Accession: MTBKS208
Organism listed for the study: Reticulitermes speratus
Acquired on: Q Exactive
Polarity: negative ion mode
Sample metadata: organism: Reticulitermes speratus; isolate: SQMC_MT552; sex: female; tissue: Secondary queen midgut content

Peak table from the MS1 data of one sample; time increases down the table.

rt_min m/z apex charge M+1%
37.77 624.557 4.8e4 1 42
37.81 770.571 8.2e4 1 43
37.90 636.557 3.8e4 - -
37.97 394.892 9.3e4 - -
38.07 654.568 4.5e4 1 44
38.13 557.833 3.6e4 - -
38.16 636.557 1.3e5 1 42
38.20 758.570 6.2e4 - -
38.23 728.560 6.0e5 1 44
38.23 796.547 7.0e4 1 53
38.23 812.521 4.5e4 1 48
38.39 467.446 3.9e4 - -
38.46 730.576 7.0e5 1 45
38.46 798.563 9.6e4 1 45
38.46 814.536 5.5e4 1 54
38.46 846.646 5.2e4 - -
38.66 638.573 5.6e4 - -
38.66 860.638 4.0e4 1 47
38.69 683.528 8.4e4 1 45
38.69 846.647 4.8e4 1 56
38.72 754.576 4.5e4 1 67
38.88 709.543 2.0e5 1 47
38.92 638.573 1.1e5 1 36
38.92 708.547 5.8e4 - -
38.92 403.849 4.5e4 - -
38.99 756.591 4.0e5 1 49
38.99 824.578 4.4e4 1 34
39.02 772.586 9.9e4 1 56
39.02 763.609 4.9e4 1 43
39.19 789.625 5.9e4 1 70
39.62 637.589 1.0e5 1 39
39.72 326.905 9.1e4 - -
40.08 410.866 8.7e4 - -
40.15 758.607 1.3e5 1 58
40.44 711.559 6.9e4 1 50
40.87 348.896 5.8e4 - -
40.90 808.622 3.6e4 1 72
41.20 264.935 7.8e4 - -
41.56 364.869 4.3e4 - -
41.77 494.827 3.9e4 - -
41.93 320.886 5.0e4 - -
41.93 426.839 4.5e4 - -
42.12 332.922 4.7e4 - -
42.15 280.908 6.7e4 - -
42.45 469.780 4.8e4 - -
42.71 500.784 5.9e4 - -
42.96 320.886 5.3e4 - -
42.96 307.856 4.0e4 - -
45.01 839.574 7.7e4 1 60
45.79 557.833 1.7e5 - -
45.79 469.780 1.3e5 - -
45.79 660.708 4.8e4 - -
45.79 539.786 3.9e4 - -
45.86 383.880 4.7e4 - -
46.54 761.597 1.7e5 1 56
46.97 500.784 3.9e4 - -
47.62 391.031 6.2e4 - -
47.93 348.984 4.2e4 1 12
48.52 307.856 4.6e4 - -
48.95 307.856 8.4e4 - -
49.01 498.784 6.5e4 - -
49.01 320.886 5.1e4 - -
49.04 336.859 4.7e4 - -
49.30 307.856 7.9e4 - -
49.30 320.886 6.0e4 - -
49.30 336.859 5.6e4 1 17
49.57 307.856 6.5e4 - -
50.16 307.856 1.4e5 - -
50.16 336.859 9.0e4 - -
50.21 409.956 6.5e4 - -
50.51 307.856 1.5e5 - -
50.51 336.859 8.9e4 - -
50.51 320.886 5.3e4 - -
50.51 335.862 3.7e4 - -
50.79 336.859 1.1e5 - -
51.90 336.858 1.5e5 - -
51.93 419.985 1.3e5 - -
52.13 297.827 3.7e4 - -
52.17 377.938 4.5e4 - -
52.17 305.861 4.0e4 - -
52.20 336.858 2.7e5 - -
52.20 482.788 7.5e4 - -
52.20 453.786 5.5e4 - -
52.20 350.911 5.3e4 - -
52.20 326.830 4.2e4 - -
52.20 334.863 4.0e4 - -
52.49 336.858 1.8e5 - -
52.49 482.788 6.5e4 - -
52.70 336.859 2.4e5 - -
52.70 349.867 7.1e4 - -
52.70 453.786 5.4e4 - -
52.70 326.830 3.6e4 - -
52.74 482.789 5.7e4 1 20
52.74 350.910 4.4e4 - -
52.84 311.169 9.8e4 - -
53.02 336.859 1.8e5 - -
53.02 350.911 4.6e4 - -
53.02 482.788 4.0e4 - -
53.25 430.993 1.0e5 - -
53.27 336.859 3.8e5 1 10
